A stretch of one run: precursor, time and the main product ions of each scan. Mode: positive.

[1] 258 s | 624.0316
331.953:2 351.959:1 393.969:3 413.974:2 415.971:2 455.985:2 475.991:3 477.988:5 540.005:12 541.007:1 558.016:4 622.029:100 624.033:2

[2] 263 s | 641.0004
110.058:10 266.991:11 280.980:11 321.199:11 381.259:14 393.335:11 393.960:11 479.917:11 583.007:11 602.022:100 604.034:10 621.466:10 622.037:11 641.007:10

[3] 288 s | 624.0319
331.952:2 393.969:3 413.976:2 415.970:2 455.985:3 475.992:3 477.988:5 540.004:12 541.006:1 558.015:4 622.029:100 624.031:2

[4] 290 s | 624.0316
289.942:1 331.952:2 351.959:1 393.969:3 413.975:2 415.970:2 455.986:2 475.991:3 477.987:5 540.004:12 541.008:2 558.013:4 622.028:100 624.031:2

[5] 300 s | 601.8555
95.086:61 102.076:59 112.050:48 133.086:100 144.078:95 145.084:52 177.111:67 201.116:48 307.801:48 337.214:52 361.930:49 363.201:52 390.883:51 523.282:52

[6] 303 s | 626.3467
413.973:3 416.971:4 456.989:4 477.989:3 478.994:4 540.000:6 541.007:15 542.006:4 559.017:5 560.016:3 622.022:4 623.029:100 624.032:37 626.340:7

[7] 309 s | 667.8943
102.066:4 123.019:4 133.086:8 177.112:5 210.123:4 267.183:4 351.974:5 394.669:4 409.270:5 540.004:8 558.017:5 602.030:4 622.025:100 623.027:27

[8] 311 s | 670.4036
124.075:9 125.988:9 129.102:9 177.115:13 269.998:10 331.136:9 393.967:9 394.878:10 540.010:10 602.013:14 622.024:100 623.031:44 623.100:11 624.038:10

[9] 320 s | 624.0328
289.940:1 331.954:3 351.958:1 393.969:3 413.977:2 415.971:2 455.986:2 475.992:3 477.987:5 540.005:12 541.008:1 558.015:5 622.029:100 624.031:2

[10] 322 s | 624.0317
331.953:2 351.959:1 393.968:3 413.976:2 415.971:1 455.987:3 475.992:3 477.988:4 540.004:11 541.008:1 558.015:4 622.029:100 624.031:2

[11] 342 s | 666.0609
102.070:5 113.059:4 133.086:4 134.090:4 155.104:4 215.064:4 373.961:4 520.022:4 540.000:13 602.017:7 621.397:5 622.026:100 623.030:31 624.027:12

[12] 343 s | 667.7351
155.099:4 190.125:4 329.961:4 341.238:5 393.971:5 455.985:4 477.989:4 492.915:4 540.004:11 558.022:6 622.027:100 622.127:4 623.031:21 624.024:4

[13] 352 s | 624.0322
289.942:1 331.953:2 393.970:3 413.975:2 415.970:2 455.986:3 457.983:1 475.992:3 477.987:5 540.005:11 541.006:1 558.015:4 622.029:100 624.030:3

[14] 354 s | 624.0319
289.941:1 331.952:2 351.960:1 393.969:3 413.976:2 415.970:2 455.986:2 475.992:3 477.988:5 540.004:12 541.007:1 558.015:5 622.029:100 624.032:2

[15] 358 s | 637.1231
102.068:45 117.090:24 124.080:59 132.071:18 133.085:100 144.074:22 146.093:28 166.088:28 177.110:49 190.116:22 235.795:16 525.286:15 602.036:24 635.362:32

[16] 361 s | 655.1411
102.067:50 124.080:57 133.087:100 144.077:26 146.092:68 155.096:37 168.108:13 175.093:19 177.110:61 178.114:16 204.070:13 221.135:18 359.694:16 425.214:15

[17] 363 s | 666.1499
102.068:20 124.080:12 133.085:21 155.099:7 168.106:5 175.099:5 177.110:13 199.123:6 406.985:4 423.891:4 477.984:5 540.010:6 622.025:100 623.025:16

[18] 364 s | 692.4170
102.066:100 111.072:20 124.080:39 133.086:91 134.087:21 144.077:50 146.093:32 168.106:20 177.110:67 221.137:23 419.218:22 540.011:29 569.310:23 602.017:27

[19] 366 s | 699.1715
102.067:33 124.079:53 133.085:100 144.078:13 146.094:45 155.099:29 159.099:17 166.089:16 177.112:51 200.125:12 309.114:13 487.076:12 523.295:12 667.367:12

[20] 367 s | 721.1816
102.068:60 117.094:23 124.080:40 129.101:23 131.068:43 133.086:100 144.075:31 146.092:51 155.097:55 166.086:26 168.104:27 177.110:82 178.116:23 221.137:46

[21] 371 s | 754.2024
102.067:45 120.081:21 124.079:26 131.069:23 133.085:100 136.075:18 146.094:42 177.111:41 186.120:18 199.127:17 210.116:21 221.137:40 265.161:24 309.191:18

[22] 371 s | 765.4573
102.068:50 115.074:12 124.081:66 131.070:17 133.086:100 142.088:14 144.078:13 146.093:40 155.099:25 168.108:18 175.095:12 177.112:97 188.103:13 221.139:15

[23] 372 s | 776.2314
102.068:36 113.063:16 117.094:14 124.084:38 133.088:100 134.092:15 136.079:13 146.095:44 155.101:42 168.107:16 175.099:17 177.115:38 190.122:12 199.129:24

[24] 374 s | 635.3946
102.070:36 124.083:41 131.071:14 133.088:100 143.069:11 144.079:20 146.096:39 155.099:14 166.091:11 168.109:12 177.116:32 178.117:10 221.141:19 526.296:13

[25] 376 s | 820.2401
102.067:30 113.059:15 115.075:13 124.079:48 131.068:21 133.086:100 134.087:30 144.075:27 146.093:47 155.098:35 166.089:14 168.105:22 177.109:86 221.136:13

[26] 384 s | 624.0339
331.952:2 351.960:1 393.969:3 413.976:2 415.972:2 455.986:3 457.980:1 475.993:3 477.988:5 540.005:12 541.008:2 558.015:4 622.029:100 624.031:2

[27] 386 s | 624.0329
331.952:2 351.958:1 353.955:1 393.970:3 413.976:2 415.971:2 455.986:3 475.992:4 477.989:5 540.004:12 541.006:2 558.016:4 622.029:100 624.033:3

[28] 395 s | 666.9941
102.068:9 124.081:8 133.085:6 177.114:13 221.140:10 300.969:8 477.987:9 540.003:9 541.008:7 558.010:14 600.360:7 622.027:100 622.100:8 623.029:22

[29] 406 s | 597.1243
149.021:9 243.048:11 245.074:12 269.034:17 281.050:42 282.054:18 287.036:10 299.059:100 300.065:23 317.069:28 317.852:8 318.068:10 375.030:14 393.050:9

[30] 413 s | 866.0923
119.047:9 129.102:16 137.076:9 201.100:12 235.109:9 245.078:100 246.081:13 270.187:13 301.126:13 350.212:9 523.350:11 578.815:9 644.008:27 722.065:9

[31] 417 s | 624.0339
289.942:1 331.951:2 393.970:3 413.975:2 415.972:1 455.986:2 475.992:2 477.988:5 540.005:10 541.006:2 558.015:3 622.029:100 624.033:2

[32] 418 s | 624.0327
331.952:2 351.957:1 393.968:3 413.976:2 415.970:2 455.986:3 475.992:3 477.988:5 540.005:11 541.007:1 558.016:5 622.029:100 624.031:2

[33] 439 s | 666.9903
120.106:9 138.903:8 144.073:8 168.105:7 240.174:7 245.044:7 262.129:9 329.200:8 456.002:8 539.999:23 559.016:7 622.030:100 623.031:16 624.038:7

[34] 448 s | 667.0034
122.061:7 152.057:7 206.965:8 336.041:8 356.231:7 393.974:9 418.204:8 485.139:7 495.996:7 540.032:13 602.019:7 622.027:100 623.029:20 663.777:7

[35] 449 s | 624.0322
287.946:1 289.941:2 331.952:2 393.970:3 413.976:2 415.972:2 455.985:3 475.993:3 477.989:4 540.005:13 541.007:2 558.015:5 622.029:100 624.032:2

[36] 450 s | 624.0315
331.952:2 351.958:2 393.969:4 413.976:2 415.971:2 455.985:3 457.981:1 475.992:3 477.986:6 540.004:12 541.008:2 558.014:5 622.029:100 624.032:2

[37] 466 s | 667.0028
220.961:9 262.142:9 334.021:9 343.224:8 356.745:9 391.968:8 428.204:8 477.985:9 529.141:8 531.943:9 539.997:11 603.344:9 622.026:100 623.037:17

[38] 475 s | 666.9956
325.187:7 370.014:6 393.982:6 420.159:7 449.451:6 506.834:6 540.013:12 541.022:7 578.700:6 581.971:6 602.026:11 622.029:100 623.034:17 624.028:13

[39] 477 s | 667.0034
133.080:7 171.079:7 192.114:7 206.043:8 284.782:8 320.106:8 353.953:8 416.954:8 449.944:7 450.446:7 540.014:14 573.961:8 622.026:100 623.032:23

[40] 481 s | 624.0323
269.937:1 331.952:2 351.958:1 393.969:4 413.976:3 415.971:2 455.985:4 475.991:3 477.988:5 540.005:14 541.008:2 558.014:5 622.029:100 624.031:3

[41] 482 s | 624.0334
290.928:1 331.953:2 351.958:1 393.969:3 413.975:3 415.972:2 455.985:3 475.992:4 477.988:6 540.005:14 541.007:2 558.016:5 622.029:100 624.032:2

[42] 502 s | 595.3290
236.284:10 317.139:36 317.186:9 323.086:9 335.151:100 336.159:20 353.161:29 353.221:15 354.171:9 373.202:9 400.137:13 410.707:10 540.265:12 595.327:18

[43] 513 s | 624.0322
289.940:1 331.953:2 351.958:1 393.970:4 413.976:2 415.971:2 455.987:3 475.993:3 477.989:5 540.005:13 541.007:2 558.016:5 622.029:100 624.033:2

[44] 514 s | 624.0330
269.935:1 331.954:2 351.959:2 393.970:4 413.976:3 415.972:2 455.986:3 475.993:4 477.987:6 540.005:13 541.007:2 558.014:4 622.029:100 624.032:2

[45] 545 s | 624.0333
289.942:1 331.952:2 351.959:1 393.969:3 413.975:2 415.970:2 455.986:3 475.993:3 477.988:5 540.005:13 541.007:2 558.015:4 622.029:100 624.032:2

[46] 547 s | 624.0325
331.953:2 351.960:1 393.969:4 413.976:2 415.973:2 455.987:3 457.980:1 475.991:3 477.988:6 540.005:13 541.006:2 558.015:5 622.029:100 624.030:2

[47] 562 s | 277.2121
99.983:10 121.025:17 134.886:9 136.930:13 145.027:13 149.022:100 150.937:11 155.087:12 169.935:9 170.010:10 170.954:12 193.978:16 206.980:9 218.106:9

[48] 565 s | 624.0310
289.941:1 331.955:1 351.960:1 393.969:3 413.975:2 415.970:2 455.988:3 475.992:3 477.988:6 540.005:12 541.007:1 558.016:4 622.029:100 624.031:2

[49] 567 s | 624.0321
289.943:1 331.952:2 351.961:1 393.968:4 413.975:2 415.971:2 455.986:3 475.992:3 477.988:5 540.006:14 541.009:1 558.016:4 622.029:100 624.033:2

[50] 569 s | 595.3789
162.151:10 256.935:10 279.062:10 299.069:11 301.138:17 317.115:25 336.989:10 350.116:15 371.051:11 429.871:10 437.729:11 480.976:13 567.002:11 595.377:100

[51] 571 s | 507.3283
133.085:8 161.002:8 177.109:8 232.014:8 236.061:8 253.088:9 301.140:17 327.180:8 330.081:7 366.174:8 422.209:8 481.085:8 505.330:8 507.328:100

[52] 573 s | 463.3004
141.003:13 142.067:11 153.941:12 156.084:12 175.152:11 185.115:13 195.060:12 238.060:12 258.984:12 272.158:12 290.052:11 295.193:12 298.080:13 463.302:100

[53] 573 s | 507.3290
160.949:8 164.002:8 190.978:8 195.916:8 199.988:7 236.912:8 253.107:8 286.811:9 323.255:8 340.109:8 356.126:8 381.205:8 439.848:9 507.325:100

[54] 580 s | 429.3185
132.105:8 149.047:8 252.083:11 263.105:8 269.084:7 289.984:8 322.219:9 336.176:8 337.185:13 339.221:9 355.195:11 357.177:8 386.863:8 429.316:100

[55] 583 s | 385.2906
168.998:10 174.994:11 212.921:10 228.908:10 252.910:10 269.205:14 314.212:10 321.211:11 327.225:11 331.205:10 333.248:10 339.221:10 340.226:10 385.293:100

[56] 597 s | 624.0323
289.942:2 331.952:3 351.958:2 393.971:3 413.975:2 415.972:2 455.986:3 475.992:3 477.987:5 540.006:12 541.008:1 558.014:4 622.028:100 624.031:2

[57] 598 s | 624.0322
289.942:1 331.952:1 351.960:1 393.969:4 413.976:2 415.971:2 455.986:3 475.991:3 477.987:6 540.005:12 541.006:2 558.015:4 622.029:100 624.031:2

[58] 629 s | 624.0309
289.940:2 331.952:2 351.957:1 393.969:4 413.975:2 415.971:2 455.986:3 475.992:4 477.987:5 540.005:12 541.007:2 558.016:4 622.029:100 624.033:2

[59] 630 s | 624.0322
289.943:1 331.953:2 393.968:4 413.975:2 415.972:2 455.986:3 457.984:1 475.992:4 477.988:5 540.005:13 541.007:2 558.016:5 622.029:100 624.034:3

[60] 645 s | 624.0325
287.945:1 331.953:2 353.954:1 393.969:3 413.976:2 415.971:2 455.985:3 475.993:3 477.988:6 540.006:12 541.007:2 558.016:4 622.029:100 624.032:2

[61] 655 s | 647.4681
169.055:10 172.116:10 184.885:14 210.111:10 321.114:9 331.212:10 351.236:9 367.689:9 434.736:10 486.116:10 516.691:10 558.509:10 644.000:23 647.465:100

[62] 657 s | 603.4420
205.102:10 230.028:10 253.056:10 321.238:9 326.242:10 333.168:11 343.895:12 382.184:11 389.246:13 435.664:12 447.301:12 462.752:10 505.327:13 603.439:100

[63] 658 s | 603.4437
117.091:10 157.108:10 164.106:11 275.061:10 332.820:13 347.169:11 350.164:15 389.248:19 390.246:11 395.989:11 477.651:12 501.612:12 505.329:12 603.441:100

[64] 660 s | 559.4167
162.904:10 206.020:10 241.803:14 259.990:12 269.094:14 317.218:9 339.119:11 368.040:10 391.697:10 469.786:13 503.109:9 528.620:9 545.015:14 559.417:100

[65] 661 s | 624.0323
289.941:2 331.953:2 351.958:2 393.970:3 413.974:2 415.972:2 455.986:3 475.991:3 477.988:5 540.005:15 541.008:2 558.017:4 622.029:100 624.033:3

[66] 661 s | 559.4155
158.993:6 164.919:6 183.084:6 264.907:6 312.116:6 338.183:6 338.212:7 339.185:7 385.322:7 397.196:7 407.061:9 413.120:6 438.357:7 559.415:100

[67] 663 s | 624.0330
331.953:2 351.961:2 373.961:1 393.969:4 413.975:2 415.971:2 455.988:3 475.992:3 477.989:5 540.005:12 541.007:2 558.016:4 622.029:100 624.034:2

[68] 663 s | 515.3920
109.099:9 109.983:9 184.883:7 224.050:8 233.147:8 251.150:10 274.982:9 293.931:8 377.106:7 386.232:8 400.233:7 403.755:10 467.226:10 515.392:100

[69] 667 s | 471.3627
143.021:12 187.043:11 191.107:11 204.863:12 236.092:12 301.138:13 302.819:12 314.770:13 355.129:12 417.734:13 424.805:11 455.981:11 469.297:12 471.363:100

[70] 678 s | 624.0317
331.953:2 351.960:1 393.969:3 413.975:2 415.970:2 455.985:3 475.992:3 477.988:5 540.004:12 541.006:2 558.015:4 622.029:100 624.033:2

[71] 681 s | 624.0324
331.953:1 351.961:1 393.969:3 413.977:2 415.971:2 455.987:2 457.981:1 475.991:2 477.987:4 540.005:10 541.008:1 558.015:4 622.029:100 624.032:3

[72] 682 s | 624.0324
289.943:1 331.953:2 351.957:1 393.969:4 413.975:2 415.971:2 455.985:3 475.993:3 477.988:6 540.005:12 541.005:2 558.015:4 622.029:100 624.031:2

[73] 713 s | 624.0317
291.937:1 331.951:1 351.958:2 393.969:3 413.975:3 415.971:2 455.984:3 475.991:3 477.988:5 540.005:13 541.005:2 558.016:4 622.029:100 624.033:2

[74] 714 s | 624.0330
290.924:1 331.952:2 351.961:1 393.968:4 413.975:3 415.972:3 455.987:3 475.993:4 477.988:6 540.005:13 541.006:2 558.015:5 622.028:100 624.031:2

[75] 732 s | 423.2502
158.994:60 160.988:39 167.034:34 170.994:56 173.012:74 174.989:100 179.003:29 181.049:38 185.008:57 186.980:30 189.006:84 199.000:42 341.196:63 359.205:29

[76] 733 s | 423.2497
158.994:45 167.035:37 170.993:37 173.009:65 174.989:57 181.048:34 184.986:37 189.003:100 191.002:39 195.068:32 198.999:36 199.023:42 341.197:43 359.203:53

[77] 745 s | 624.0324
331.951:2 351.958:1 393.970:3 413.975:2 415.971:2 455.985:3 475.993:2 477.989:4 540.004:12 541.006:2 558.015:4 622.028:100 624.033:3

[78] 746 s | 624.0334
331.953:2 351.958:1 393.970:4 413.975:2 415.970:2 455.985:3 457.982:1 475.993:4 477.988:5 540.004:12 541.007:2 558.014:4 622.029:100 624.030:3

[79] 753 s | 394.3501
49.036:9 115.964:13 125.101:9 134.099:13 156.987:13 159.000:23 174.990:17 184.987:12 185.009:9 217.051:10 228.132:10 265.946:10 379.228:13 394.350:100

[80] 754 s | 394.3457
115.965:8 134.100:12 140.006:10 143.000:8 153.000:11 158.994:8 170.992:9 172.989:11 174.988:16 177.003:9 189.006:13 199.001:9 323.261:8 394.345:100

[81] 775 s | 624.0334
331.953:2 351.961:1 393.970:3 413.977:2 415.972:2 455.986:3 457.982:1 475.990:3 477.987:6 540.005:12 541.010:2 558.016:4 622.029:100 624.032:2

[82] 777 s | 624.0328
289.941:1 290.926:1 331.954:1 353.953:1 393.969:3 413.975:2 415.972:2 455.986:3 475.992:2 477.987:4 540.004:12 558.015:4 622.028:100 624.032:2

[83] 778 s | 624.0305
289.943:1 331.953:2 333.949:1 393.970:2 413.976:2 415.971:3 455.987:2 475.993:3 477.988:5 540.004:13 541.005:2 558.015:4 622.029:100 624.032:3

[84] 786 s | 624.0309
331.953:2 351.958:2 393.970:4 413.977:2 415.973:2 455.986:2 475.992:4 477.987:6 540.005:13 541.006:2 558.015:5 622.029:100 624.030:3

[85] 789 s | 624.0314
269.936:1 331.952:2 393.969:4 413.976:2 415.971:2 455.986:3 457.983:2 475.991:4 477.989:5 540.004:13 541.007:2 558.015:5 622.028:100 624.032:3

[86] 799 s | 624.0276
289.940:1 331.949:2 351.957:2 393.967:3 413.973:2 415.966:2 455.982:2 475.987:3 477.984:6 540.001:14 541.003:2 558.012:5 622.024:100 624.025:2

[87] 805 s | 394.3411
134.095:13 135.098:1 322.248:6 323.254:4 324.257:1 394.341:100

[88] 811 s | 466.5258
155.124:9 162.901:10 163.114:9 170.988:8 173.022:7 199.023:9 284.120:7 285.082:6 297.104:9 298.339:7 301.206:7 389.447:7 464.413:14 466.526:100

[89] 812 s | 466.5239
149.130:7 179.026:6 179.072:7 187.022:6 188.915:7 189.008:7 214.246:10 229.121:7 270.313:7 275.231:6 324.322:8 343.185:6 464.415:7 466.525:100

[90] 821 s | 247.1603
107.057:10 117.067:9 124.085:100 128.045:8 145.969:8 148.084:46 149.087:8 149.125:18 150.102:10 159.992:9 163.102:11 165.110:20 212.115:8 222.855:10

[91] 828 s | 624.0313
289.942:1 331.952:2 351.956:1 393.968:4 413.976:2 415.971:2 455.986:2 475.992:3 477.988:6 540.004:11 541.011:1 558.014:4 622.028:100 624.030:2

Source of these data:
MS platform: maXis
Study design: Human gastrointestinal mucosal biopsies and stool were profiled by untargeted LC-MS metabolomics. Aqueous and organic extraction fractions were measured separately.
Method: aqueous extract, maXis
Run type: blank
Title: Human dataset
